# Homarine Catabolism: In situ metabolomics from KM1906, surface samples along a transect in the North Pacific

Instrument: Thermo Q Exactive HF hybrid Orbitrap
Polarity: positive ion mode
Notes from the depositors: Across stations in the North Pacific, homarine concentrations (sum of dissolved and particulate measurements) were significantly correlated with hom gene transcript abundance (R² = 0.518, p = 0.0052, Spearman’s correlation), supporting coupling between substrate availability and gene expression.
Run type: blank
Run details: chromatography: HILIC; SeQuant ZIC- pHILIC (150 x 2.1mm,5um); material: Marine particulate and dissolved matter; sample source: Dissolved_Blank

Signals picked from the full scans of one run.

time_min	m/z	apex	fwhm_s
13.31	188.128	1.9e4	35
13.31	202.180	1.6e4	29
13.31	318.896	1.6e4	31
13.31	252.046	1.6e4	7
13.32	203.956	5.2e4	96
13.32	112.095	2.0e4	126
13.32	172.097	1.8e4	82
13.34	244.947	2.0e4	26
13.34	227.301	1.8e4	55
13.34	368.098	1.5e4	7
13.34	195.088	1.4e4	26
13.35	222.964	4.2e4	20
13.35	402.884	3.9e4	74
13.35	416.861	1.8e4	78
13.35	404.859	1.7e4	86
13.35	96.053	1.6e4	8
13.35	175.054	1.5e4	14
13.37	399.891	6.5e4	91
13.37	384.403	1.9e4	102
13.37	574.853	1.9e4	64
13.37	249.185	1.6e4	17
13.38	200.982	5.1e4	24
13.38	120.972	2.5e4	57
13.38	296.918	1.8e4	32
13.38	212.165	1.7e4	42
13.38	130.061	1.5e4	6
13.40	104.107	3.6e4	38
13.42	660.817	1.6e4	11
13.43	198.149	1.7e4	18
13.43	76.076	1.6e4	22
13.45	398.913	2.8e4	51
13.45	457.880	2.7e4	59
13.45	278.995	1.6e4	10
13.45	436.342	1.5e4	8
13.45	620.780	1.5e4	11
13.46	473.897	2.8e4	92
13.46	124.097	1.6e4	10
13.46	560.814	1.5e4	28
13.48	502.881	2.2e4	75
13.48	504.861	1.9e4	62
13.48	252.045	1.5e4	22
13.48	124.041	1.5e4	9
13.48	364.866	1.5e4	17
13.49	478.865	8.0e4	91
13.49	422.869	4.6e4	87
13.49	375.887	1.5e4	14
13.51	395.920	5.0e4	54
13.51	77.039	3.0e4	6
13.51	482.836	2.5e4	58
13.51	553.870	1.8e4	21
13.51	363.002	1.5e4	15
13.53	582.839	3.2e4	14
13.53	218.009	2.1e4	23
13.53	600.849	1.9e4	66
13.53	547.915	1.9e4	88
13.53	71.050	1.6e4	82
13.53	554.868	1.5e4	13
13.53	295.972	1.5e4	13
13.53	471.936	1.5e4	10
13.56	392.960	3.4e4	62
13.56	358.201	1.9e4	79
13.56	314.147	1.7e4	77
13.56	215.164	1.5e4	8
13.57	93.045	2.2e4	30
13.57	321.914	2.1e4	39
13.61	382.877	6.5e4	90
13.61	356.279	1.6e4	24
13.61	139.050	1.5e4	5
13.61	232.114	1.5e4	51
13.62	101.035	1.5e4	9
13.62	73.085	1.5e4	13
13.65	390.964	3.2e4	60
13.65	102.067	2.0e4	160
13.67	136.950	2.9e4	71
13.68	344.892	2.0e4	48
13.70	227.298	1.8e4	15
13.72	596.878	1.9e4	57
13.72	169.086	1.9e4	54
13.73	362.928	2.0e4	72
13.73	323.910	1.9e4	76
13.73	357.098	1.8e4	65
13.75	159.065	1.7e4	101
13.75	354.051	1.6e4	13
13.75	93.070	1.5e4	29
13.75	229.199	1.4e4	19
13.76	397.916	4.7e4	60
13.76	313.983	2.5e4	32
13.76	136.112	1.6e4	14
13.76	84.081	1.5e4	8
13.78	127.112	1.5e4	26
13.80	542.915	1.5e4	12
13.81	77.039	3.5e4	27
13.81	364.027	2.1e4	16
13.81	522.872	2.1e4	43
13.83	469.938	6.3e4	94
13.83	268.947	3.2e4	18
13.83	244.933	2.3e4	58
13.83	270.040	1.5e4	15
13.83	660.816	1.5e4	22
13.84	318.939	4.0e4	59
13.84	164.930	2.4e4	51
13.84	139.075	1.6e4	67
13.84	315.300	1.5e4	36
13.86	440.906	2.2e4	22
13.86	109.076	2.1e4	29
13.86	105.070	1.6e4	40
13.86	286.957	1.6e4	18
13.86	462.147	1.6e4	8
13.87	308.939	1.6e4	20
13.89	500.890	2.1e4	44
13.89	524.904	1.9e4	17
13.91	620.780	1.6e4	23
13.94	60.058	5.3e4	51
13.94	142.948	4.0e4	62
13.94	136.062	1.5e4	33
13.95	220.925	3.9e4	56
13.95	92.071	1.6e4	24
13.95	256.165	1.6e4	37
13.97	147.080	1.5e4	37
13.98	480.860	1.6e4	10
14.01	435.951	2.0e4	42
14.03	227.298	1.7e4	34
14.03	180.102	1.5e4	28
14.03	108.045	1.4e4	14
14.05	578.867	2.2e4	49
14.05	468.942	2.1e4	42
14.05	369.135	1.9e4	55
14.05	393.958	1.8e4	60
14.05	195.122	1.8e4	52
14.05	383.876	1.8e4	84
14.05	193.095	1.5e4	7
14.06	202.144	1.9e4	59
14.08	162.984	1.5e4	38
14.09	329.280	1.6e4	8
14.11	156.948	5.8e4	13
14.11	230.175	1.8e4	87
14.11	157.122	1.6e4	22
14.12	77.039	3.4e4	15
14.12	196.941	1.7e4	12
14.12	170.117	1.5e4	8
14.12	136.112	1.4e4	13
14.14	134.966	6.2e4	13
14.14	338.885	2.2e4	11
14.14	499.855	1.7e4	18
14.14	252.144	1.5e4	19
14.14	421.875	1.5e4	5
14.15	209.154	1.6e4	27
14.17	576.832	2.3e4	13
14.17	442.860	1.5e4	11
14.19	276.898	2.4e4	8
14.19	100.040	1.9e4	195
14.19	214.984	1.4e4	6
14.20	420.877	5.3e4	13
14.20	204.913	4.3e4	14
14.20	71.050	2.0e4	70
14.20	184.949	1.6e4	12
14.22	295.973	2.5e4	15
14.22	520.837	2.3e4	11
14.22	205.947	2.0e4	10
14.22	306.852	2.0e4	10
14.22	166.064	1.6e4	37
14.23	180.894	3.3e4	14
14.23	244.024	2.3e4	27
14.23	117.066	1.6e4	13
14.25	284.870	6.6e4	26
14.25	520.355	2.7e4	29
14.25	613.849	2.1e4	11
14.25	153.127	1.8e4	81
14.25	540.827	1.6e4	10
14.25	191.111	1.5e4	31
14.26	158.912	3.3e4	25
14.26	417.846	2.5e4	18
14.26	354.051	2.1e4	17
14.28	420.332	2.3e4	15
14.28	618.804	2.1e4	16
14.28	404.819	2.0e4	22
14.28	166.916	2.0e4	32
14.29	251.991	5.6e4	296
14.29	340.865	5.4e4	22
14.29	278.862	4.6e4	21
14.29	338.924	3.9e4	21
14.29	297.897	2.9e4	22
14.29	261.942	2.2e4	23
14.29	241.003	1.8e4	160
14.29	213.279	1.7e4	21
14.29	175.054	1.7e4	46
14.29	185.154	1.5e4	51
14.31	164.971	1.5e4	13
14.33	166.014	5.3e4	24
14.34	144.934	2.9e4	25
14.36	179.010	4.0e4	15
14.36	77.039	3.6e4	11
14.36	412.891	2.1e4	17
14.36	127.112	2.1e4	178
14.36	215.961	1.6e4	13
14.36	208.154	1.4e4	10
14.37	487.920	3.9e4	12
14.37	230.995	3.0e4	16
14.37	176.961	1.9e4	32
14.37	371.865	1.8e4	14
